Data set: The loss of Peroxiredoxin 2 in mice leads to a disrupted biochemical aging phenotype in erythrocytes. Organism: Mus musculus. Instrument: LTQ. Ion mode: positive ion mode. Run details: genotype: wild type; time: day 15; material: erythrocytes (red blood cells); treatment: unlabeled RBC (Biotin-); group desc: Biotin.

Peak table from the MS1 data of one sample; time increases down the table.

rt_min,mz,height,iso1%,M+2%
5.12,310.3,3.4e4,-,-
5.12,824.2,2.9e4,-,-
5.12,650.6,2.8e4,57,-
5.12,829.3,2.7e4,-,-
5.12,552.5,2.3e4,-,-
5.12,131.2,2.3e4,-,-
5.12,444.2,2.0e4,-,-
5.12,456.2,2.0e4,-,-
5.12,564.4,1.6e4,-,-
5.12,728.4,1.4e4,-,-
5.12,620.4,1.2e4,-,-
5.12,775.3,9.9e3,-,-
5.13,358.5,8.0e4,-,-
5.13,858.9,5.4e4,-,-
5.13,312.3,3.4e4,-,-
5.13,707.5,3.1e4,58,-
5.13,704.4,2.2e4,-,-
5.13,494.2,1.7e4,-,-
5.13,682.7,1.6e4,-,-
5.13,657.5,1.6e4,-,-
5.13,803.7,1.2e4,-,-
5.13,414.3,6.0e4,-,-
5.13,827.8,3.9e4,-,-
5.13,663.5,3.9e4,-,-
5.13,452.3,3.7e4,-,-
5.13,829.7,3.5e4,-,-
5.13,664.6,2.8e4,59,-
5.13,658.2,2.5e4,-,-
5.13,286.3,2.5e4,-,-
5.13,512.6,2.2e4,-,-
5.13,800.5,2.0e4,59,-
5.13,705.3,2.0e4,-,-
5.13,538.3,2.0e4,-,-
5.13,729.0,1.1e4,-,-
5.14,834.5,7.4e4,-,-
5.14,660.4,7.0e4,-,-
5.14,533.3,6.9e4,-,-
5.14,306.2,5.7e4,-,-
5.14,505.4,5.1e4,-,-
5.14,655.4,5.1e4,-,-
